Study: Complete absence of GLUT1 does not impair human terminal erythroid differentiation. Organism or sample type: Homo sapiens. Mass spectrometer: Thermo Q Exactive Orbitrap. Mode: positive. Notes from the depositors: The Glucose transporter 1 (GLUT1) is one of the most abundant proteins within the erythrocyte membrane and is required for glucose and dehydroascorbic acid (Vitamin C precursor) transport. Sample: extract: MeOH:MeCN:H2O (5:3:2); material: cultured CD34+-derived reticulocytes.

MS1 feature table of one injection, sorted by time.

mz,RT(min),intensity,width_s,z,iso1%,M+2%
92.007,3.96,2.0e5,5,-,-,-
157.974,3.96,1.7e5,11,-,-,-
204.941,3.96,1.7e5,6,-,-,-
197.001,3.96,1.7e5,11,-,-,-
505.749,3.96,9.7e4,6,-,-,-
160.964,3.96,8.9e4,17,-,-,-
96.011,3.96,8.5e4,12,-,-,-
243.395,3.96,8.3e4,9,-,-,-
262.877,3.96,7.5e4,9,-,-,-
320.792,3.96,7.4e4,8,-,-,-
392.792,3.96,6.9e4,8,-,-,-
90.948,3.96,6.8e4,27,-,-,-
193.433,3.96,6.1e4,8,-,-,-
121.957,3.96,5.8e4,12,-,-,-
257.898,3.96,5.8e4,10,-,-,-
203.223,3.96,5.2e4,3,-,-,-
319.793,3.96,5.1e4,9,-,-,-
151.986,3.96,4.4e4,4,-,-,-
133.993,3.96,4.3e4,2,-,-,-
145.985,3.96,1.8e5,8,-,-,-
135.992,3.96,1.0e5,12,-,-,-
101.012,3.96,1.0e5,6,-,-,-
144.065,3.96,8.2e4,14,-,-,-
110.964,3.96,6.7e4,8,-,-,-
73.938,3.96,6.4e4,5,-,-,-
184.428,3.96,5.9e4,8,-,-,-
536.165,3.96,5.4e4,2,-,-,-
71.930,3.96,3.5e4,4,-,-,-
247.943,3.97,1.6e5,12,-,-,-
213.946,3.97,7.9e4,5,-,-,-
128.971,3.97,6.8e4,19,-,-,-
131.022,3.97,6.4e4,6,-,-,-
84.938,3.97,6.2e4,8,-,-,-
74.061,3.97,5.6e4,5,-,-,-
94.547,3.97,5.2e4,3,-,-,-
857.569,3.97,5.0e4,4,-,-,-
129.979,3.97,1.4e5,14,-,-,-
152.962,3.97,1.2e5,8,-,-,-
156.994,3.97,1.1e5,8,-,-,-
313.928,3.97,1.1e5,13,-,-,-
454.693,3.97,7.1e4,9,-,-,-
250.385,3.97,6.5e4,4,-,-,-
76.040,3.97,5.7e4,2,-,-,-
407.824,3.97,4.4e4,2,-,-,-
137.998,3.97,3.8e4,3,-,-,-
464.722,3.98,2.4e5,8,-,-,-
286.891,3.98,2.3e5,10,-,-,-
143.039,3.98,2.0e5,15,-,-,-
166.991,3.98,2.0e5,13,-,-,-
183.982,3.98,1.4e5,6,-,-,-
193.989,3.98,1.4e5,7,-,-,-
142.956,3.98,1.3e5,10,-,-,-
327.918,3.98,1.2e5,8,-,-,-
153.998,3.98,1.2e5,10,-,-,-
165.994,3.98,9.9e4,7,-,-,-
109.962,3.98,9.0e4,14,-,-,-
225.889,3.98,8.9e4,8,-,-,-
160.972,3.98,8.6e4,12,-,-,-
244.907,3.98,8.3e4,6,-,-,-
132.975,3.98,8.2e4,8,-,-,-
168.998,3.98,7.1e4,12,-,-,-
140.966,3.98,6.9e4,11,-,-,-
127.980,3.98,6.6e4,6,-,-,-
153.011,3.98,5.8e4,10,-,-,-
360.820,3.98,5.8e4,4,-,-,-
295.918,3.98,5.8e4,2,-,-,-
243.899,3.98,5.6e4,11,-,-,-
263.908,3.98,5.4e4,6,-,-,-
168.988,3.98,5.3e4,2,-,-,-
779.335,3.98,5.3e4,2,-,-,-
199.029,3.98,5.2e4,9,-,-,-
201.865,3.98,5.0e4,3,-,-,-
331.915,3.98,1.0e5,10,-,-,-
366.798,3.98,9.1e4,16,-,-,-
659.824,3.98,8.8e4,3,-,-,-
170.985,3.98,6.6e4,10,-,-,-
538.722,3.98,5.2e4,2,-,-,-
467.746,3.98,4.0e4,3,-,-,-
140.981,3.99,7.0e4,11,-,-,-
166.983,3.99,6.4e4,5,-,-,-
96.972,3.99,5.8e4,6,-,-,-
130.933,3.99,5.6e4,7,-,-,-
88.005,4.00,2.3e5,32,-,-,-
119.957,4.00,1.8e5,17,-,-,-
120.965,4.00,6.6e4,9,-,-,-
226.896,4.00,6.5e4,7,-,-,-
127.972,4.00,2.0e5,13,-,-,-
70.943,4.00,1.4e5,11,-,-,-
251.929,4.00,6.1e4,12,-,-,-
142.950,4.00,4.8e4,8,-,-,-
129.954,4.00,3.9e4,2,-,-,-
97.016,4.00,3.7e4,3,-,-,-
234.956,4.01,1.5e5,21,-,-,-
173.956,4.01,6.8e4,7,-,-,-
136.966,4.01,5.1e4,10,-,-,-
175.956,4.01,4.8e4,4,-,-,-
82.014,4.01,4.8e4,2,-,-,-
118.943,4.01,4.7e4,8,-,-,-
278.861,4.01,4.3e4,4,-,-,-
94.966,4.01,3.4e4,3,-,-,-
245.865,4.01,7.6e4,10,-,-,-
250.858,4.01,6.3e4,5,-,-,-
123.949,4.01,4.1e4,9,-,-,-
254.891,4.01,3.6e4,5,-,-,-
77.501,4.02,1.7e5,6,-,-,-
123.964,4.02,1.7e5,14,-,-,-
133.975,4.02,1.4e5,3,-,-,-
113.941,4.02,1.2e5,9,-,-,-
161.969,4.02,1.2e5,29,-,-,-
109.970,4.02,9.9e4,9,-,-,-
142.967,4.02,9.8e4,27,-,-,-
126.964,4.02,9.2e4,9,-,-,-
85.946,4.02,9.0e4,12,-,-,-
101.012,4.02,9.0e4,3,-,-,-
87.505,4.02,7.5e4,9,-,-,-
133.960,4.02,7.3e4,10,-,-,-
117.967,4.02,7.2e4,7,-,-,-
290.887,4.02,6.7e4,4,-,-,-
779.607,4.02,6.3e4,5,-,-,-
67.936,4.02,6.3e4,8,-,-,-
135.926,4.02,4.3e4,11,-,-,-
201.976,4.02,3.9e4,2,-,-,-
266.873,4.02,3.8e4,2,-,-,-
152.477,4.02,1.9e5,16,-,-,-
272.902,4.02,1.9e5,14,-,-,-
68.496,4.02,1.6e5,6,-,-,-
86.007,4.02,1.3e5,30,-,-,-
336.802,4.02,1.1e5,10,-,-,-
155.967,4.02,9.6e4,12,-,-,-
127.975,4.02,6.2e4,10,-,-,-
172.991,4.03,7.6e4,14,-,-,-
714.558,4.03,5.6e4,2,-,-,-
349.811,4.03,5.5e4,5,-,-,-
108.525,4.03,5.3e4,5,-,-,-
171.959,4.03,4.8e4,9,-,-,-
395.795,4.03,3.8e4,5,-,-,-
138.480,4.03,2.3e5,12,-,-,-
133.975,4.04,1.4e5,1,-,-,-
135.970,4.04,6.4e4,20,-,-,-
137.964,4.04,2.2e5,27,-,-,-
311.453,4.04,6.5e4,7,-,-,-
117.980,4.04,4.8e4,12,-,-,-
227.982,4.04,4.1e4,13,-,-,-
158.972,4.04,3.7e4,7,-,-,-
413.266,4.04,3.2e4,13,-,-,-
285.910,4.04,3.1e4,5,-,-,-
137.998,4.04,3.1e4,3,-,-,-
87.506,4.05,9.3e4,11,-,-,-
86.506,4.05,5.2e4,20,-,-,-
137.483,4.05,4.3e4,2,-,-,-
286.854,4.05,3.1e4,3,-,-,-
124.978,4.06,9.0e4,12,-,-,-
132.531,4.06,5.0e4,2,-,-,-
160.969,4.06,3.6e4,5,-,-,-
420.787,4.06,2.1e4,4,-,-,-
133.975,4.06,1.1e5,3,-,-,-
294.862,4.06,5.7e4,16,-,-,-
123.970,4.06,4.9e4,5,-,-,-
217.949,4.06,4.6e4,9,-,-,-
190.993,4.07,7.6e4,14,-,-,-
267.900,4.07,4.8e4,8,-,-,-
274.901,4.07,3.4e4,9,-,-,-
295.110,4.08,2.3e4,6,-,-,-
100.064,4.08,2.4e5,2,-,-,-
69.995,4.08,1.7e5,5,-,-,-
72.069,4.08,1.5e5,2,-,-,-
386.779,4.08,3.4e4,2,-,-,-
91.009,4.09,2.1e5,5,-,-,-
404.816,4.09,3.4e4,6,-,-,-
74.033,4.09,3.0e4,5,-,-,-
206.938,4.09,3.0e4,8,-,-,-
201.976,4.09,2.6e4,3,-,-,-
83.038,4.09,2.5e4,5,-,-,-
179.093,4.10,8.3e4,4,-,-,-
211.940,4.10,3.8e4,17,-,-,-
224.988,4.10,3.6e4,7,-,-,-
149.966,4.10,4.1e4,24,-,-,-
69.496,4.11,8.2e4,2,-,-,-
119.514,4.11,2.7e4,3,-,-,-
276.896,4.11,1.5e5,18,-,-,-
92.007,4.11,1.0e5,4,-,-,-
177.064,4.11,3.1e4,12,-,-,-
239.106,4.11,2.3e4,2,-,-,-
304.891,4.12,1.3e5,15,-,-,-
136.463,4.12,5.9e4,8,-,-,-
345.893,4.12,5.3e4,12,-,-,-
204.087,4.12,3.4e4,10,-,-,-
197.992,4.12,2.3e4,3,-,-,-
283.263,4.12,2.0e4,2,-,-,-
136.062,4.12,1.3e5,27,-,-,-
159.962,4.12,5.8e4,23,-,-,-
129.952,4.12,3.4e4,11,-,-,-
147.952,4.12,3.4e4,8,-,-,-
126.103,4.12,2.2e4,4,-,-,-
161.483,4.12,2.1e4,2,-,-,-
276.110,4.12,1.9e4,4,-,-,-
117.935,4.13,1.1e5,34,-,-,-
238.927,4.13,2.1e4,15,-,-,-
97.065,4.13,1.6e4,3,-,-,-
69.496,4.14,8.4e4,3,-,-,-
